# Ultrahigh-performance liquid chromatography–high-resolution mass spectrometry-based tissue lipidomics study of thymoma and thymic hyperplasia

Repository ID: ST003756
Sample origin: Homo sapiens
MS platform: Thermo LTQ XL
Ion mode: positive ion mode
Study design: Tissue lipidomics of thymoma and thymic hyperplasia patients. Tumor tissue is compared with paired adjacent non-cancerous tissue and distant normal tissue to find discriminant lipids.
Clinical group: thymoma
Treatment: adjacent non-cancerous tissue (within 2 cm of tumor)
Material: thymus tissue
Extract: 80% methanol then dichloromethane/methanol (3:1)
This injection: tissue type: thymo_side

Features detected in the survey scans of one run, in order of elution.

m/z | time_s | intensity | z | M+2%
552.303 | 58 | 5.5e3 | - | -
228.232 | 58 | 5.3e3 | - | -
340.320 | 58 | 4.4e3 | - | -
196.708 | 58 | 4.1e3 | - | -
570.455 | 59 | 3.3e4 | 1 | -
513.385 | 59 | 2.5e4 | - | -
468.328 | 59 | 1.8e4 | - | -
677.616 | 59 | 1.6e4 | - | -
450.317 | 59 | 1.3e4 | - | -
975.637 | 59 | 1.1e4 | 1 | -
620.388 | 59 | 1.1e4 | 1 | -
452.392 | 59 | 1.1e4 | - | -
636.384 | 59 | 8.7e3 | - | -
297.082 | 59 | 8.5e3 | - | -
690.432 | 59 | 7.3e3 | - | -
122.125 | 59 | 6.7e3 | - | -
600.286 | 59 | 6.6e3 | - | -
650.399 | 59 | 5.6e3 | - | -
666.431 | 60 | 3.8e4 | 1 | -
408.366 | 60 | 2.0e4 | - | -
1009.621 | 60 | 1.8e4 | 1 | -
704.445 | 60 | 1.7e4 | 1 | -
1001.653 | 60 | 8.5e3 | - | -
665.446 | 60 | 8.4e3 | - | -
646.404 | 60 | 6.1e3 | - | -
370.403 | 60 | 5.3e3 | - | -
606.373 | 60 | 3.5e3 | - | -
446.419 | 61 | 5.7e4 | 1 | -
526.429 | 61 | 4.9e4 | 1 | -
364.341 | 61 | 4.2e4 | 1 | -
548.368 | 61 | 3.9e4 | 1 | -
427.355 | 61 | 3.0e4 | 1 | -
445.366 | 61 | 2.8e4 | 1 | -
959.605 | 61 | 2.5e4 | 1 | 14
550.269 | 61 | 1.6e4 | 1 | -
103.111 | 61 | 1.5e4 | - | -
622.405 | 61 | 1.1e4 | - | -
648.420 | 61 | 7.6e3 | - | -
435.369 | 61 | 6.3e3 | - | -
660.419 | 61 | 6.1e3 | - | -
718.463 | 61 | 5.8e3 | - | -
120.078 | 61 | 4.9e3 | - | -
730.461 | 61 | 4.9e3 | - | -
133.105 | 61 | 4.6e3 | - | -
860.525 | 61 | 4.6e3 | - | -
965.759 | 61 | 4.5e3 | - | -
522.276 | 61 | 4.1e3 | - | -
241.442 | 61 | 3.9e3 | - | -
328.320 | 62 | 7.1e4 | 1 | -
482.403 | 62 | 6.7e4 | 1 | -
305.247 | 62 | 3.0e4 | 1 | -
636.420 | 62 | 2.9e4 | 1 | -
312.362 | 62 | 2.2e4 | - | -
337.273 | 62 | 1.6e4 | - | -
319.283 | 62 | 1.3e4 | - | -
485.357 | 62 | 1.2e4 | - | -
403.351 | 62 | 1.0e4 | - | -
390.312 | 62 | 8.9e3 | - | -
692.446 | 62 | 8.0e3 | - | -
556.336 | 62 | 7.4e3 | - | -
284.294 | 62 | 6.3e3 | - | -
254.247 | 62 | 6.3e3 | - | -
462.293 | 62 | 5.1e3 | - | -
354.299 | 62 | 4.9e3 | - | -
494.322 | 62 | 4.3e3 | - | -
401.408 | 63 | 2.6e4 | - | -
216.195 | 63 | 2.5e4 | - | -
320.315 | 63 | 1.7e4 | - | -
244.190 | 63 | 1.5e4 | - | -
275.258 | 63 | 1.4e4 | - | -
430.272 | 64 | 9.6e3 | - | -
662.436 | 64 | 8.8e3 | - | -
338.341 | 64 | 7.1e3 | - | -
364.214 | 64 | 5.8e3 | - | -
760.573 | 64 | 4.0e3 | - | -
822.072 | 64 | 3.7e3 | - | -
466.408 | 64 | 3.6e3 | - | -
578.475 | 65 | 6.8e4 | 1 | -
284.221 | 65 | 2.7e4 | - | -
484.303 | 65 | 1.3e4 | - | -
384.309 | 65 | 1.0e4 | - | -
238.216 | 65 | 9.9e3 | - | -
268.227 | 65 | 9.2e3 | - | -
510.353 | 65 | 7.0e3 | - | -
716.549 | 65 | 5.8e3 | - | -
456.288 | 65 | 5.3e3 | - | -
263.237 | 65 | 4.8e3 | - | -
693.449 | 65 | 3.3e3 | - | -
325.320 | 66 | 3.3e4 | 1 | -
467.277 | 66 | 1.8e4 | 1 | -
422.382 | 66 | 9.4e3 | - | -
537.146 | 66 | 8.9e3 | - | -
733.514 | 66 | 8.7e3 | - | -
371.100 | 66 | 6.6e3 | - | -
414.392 | 66 | 5.6e3 | - | -
364.356 | 66 | 4.5e3 | - | -
862.539 | 66 | 4.0e3 | - | -
965.777 | 66 | 3.4e3 | - | -
350.326 | 67 | 6.9e4 | 1 | -
314.341 | 67 | 6.6e4 | 1 | -
512.335 | 67 | 6.3e4 | 1 | 4
495.414 | 67 | 5.2e4 | - | -
382.439 | 67 | 2.1e4 | - | -
676.451 | 67 | 2.0e4 | 1 | -
378.356 | 67 | 1.4e4 | - | -
369.383 | 67 | 9.7e3 | - | -
678.431 | 67 | 9.3e3 | - | -
824.561 | 67 | 8.7e3 | 1 | -
438.296 | 67 | 8.6e3 | - | -
672.522 | 67 | 8.3e3 | - | -
450.355 | 67 | 8.3e3 | - | -
298.346 | 67 | 8.0e3 | - | -
235.169 | 67 | 7.3e3 | - | -
232.190 | 67 | 6.8e3 | - | -
198.672 | 67 | 4.8e3 | - | -
778.041 | 67 | 4.4e3 | - | -
756.028 | 67 | 4.3e3 | - | -
755.536 | 67 | 3.7e3 | - | -
384.934 | 67 | 3.6e3 | - | -
808.567 | 68 | 5.2e4 | 1 | 10
532.337 | 68 | 1.9e4 | 1 | -
376.317 | 68 | 1.8e4 | 1 | -
540.444 | 68 | 1.6e4 | - | -
482.358 | 68 | 1.5e4 | 1 | -
508.373 | 68 | 1.4e4 | 1 | -
526.311 | 68 | 1.1e4 | - | -
628.496 | 68 | 1.1e4 | 1 | -
380.351 | 68 | 7.5e3 | - | -
711.504 | 68 | 6.9e3 | 2 | -
251.143 | 68 | 6.9e3 | - | -
689.487 | 68 | 5.9e3 | 2 | -
143.154 | 68 | 5.8e3 | - | -
848.560 | 68 | 5.2e3 | 1 | -
306.299 | 68 | 5.1e3 | - | -
234.221 | 68 | 4.1e3 | - | -
486.355 | 68 | 3.9e3 | - | -
706.462 | 68 | 3.9e3 | - | -
694.424 | 68 | 3.3e3 | - | -
115.122 | 69 | 4.5e4 | - | -
496.418 | 69 | 3.0e4 | 1 | -
427.424 | 69 | 2.4e4 | 1 | -
574.407 | 69 | 1.7e4 | 1 | -
584.469 | 69 | 1.2e4 | 1 | -
425.408 | 69 | 1.1e4 | - | -
667.474 | 69 | 7.6e3 | - | -
212.200 | 69 | 7.4e3 | - | -
428.371 | 69 | 6.6e3 | - | -
395.361 | 69 | 6.4e3 | - | -
676.415 | 69 | 4.9e3 | - | -
306.278 | 69 | 4.7e3 | - | -
546.376 | 69 | 4.7e3 | - | -
820.529 | 69 | 3.7e3 | - | -
182.165 | 69 | 3.7e3 | - | -
218.138 | 69 | 3.6e3 | - | -
388.392 | 69 | 3.6e3 | - | -
504.365 | 69 | 3.6e3 | - | -
145.169 | 70 | 5.5e4 | - | -
270.315 | 70 | 2.7e4 | 1 | -
806.550 | 70 | 1.6e4 | 1 | -
638.400 | 70 | 1.4e4 | - | -
100.111 | 70 | 1.4e4 | - | -
532.396 | 70 | 6.0e3 | - | -
834.582 | 70 | 5.9e3 | - | -
554.438 | 70 | 5.7e3 | - | -
830.549 | 70 | 5.3e3 | - | -
265.007 | 70 | 4.8e3 | - | -
846.545 | 70 | 4.7e3 | - | -
828.536 | 70 | 4.3e3 | - | -
194.060 | 70 | 3.3e3 | - | -
311.013 | 71 | 5.6e4 | 1 | -
572.392 | 71 | 4.0e4 | 1 | -
436.340 | 71 | 3.6e4 | 1 | -
544.361 | 71 | 3.5e4 | 1 | -
117.138 | 71 | 2.3e4 | - | -
116.143 | 71 | 2.3e4 | - | -
139.122 | 71 | 1.6e4 | - | -
558.352 | 71 | 1.2e4 | - | -
324.216 | 71 | 9.3e3 | - | -
734.493 | 71 | 8.7e3 | 1 | -
623.450 | 71 | 8.0e3 | 2 | -
103.122 | 71 | 8.0e3 | - | -
184.073 | 71 | 7.8e3 | - | -
141.113 | 71 | 7.3e3 | - | -
645.462 | 71 | 6.6e3 | 2 | -
541.447 | 71 | 4.0e3 | - | -
378.999 | 71 | 3.9e3 | - | -
480.423 | 71 | 3.8e3 | - | -
385.377 | 71 | 3.7e3 | - | -
240.180 | 71 | 3.3e3 | - | -
452.393 | 72 | 2.7e4 | 1 | -
250.956 | 72 | 2.4e4 | - | -
372.346 | 72 | 1.6e4 | 1 | -
125.107 | 72 | 1.6e4 | - | -
116.106 | 72 | 1.1e4 | - | -
422.346 | 72 | 1.1e4 | - | -
804.534 | 72 | 8.8e3 | - | -
601.436 | 72 | 5.8e3 | 2 | -
436.397 | 72 | 4.6e3 | - | -
393.205 | 73 | 6.6e4 | - | -
502.387 | 73 | 6.2e4 | 1 | -
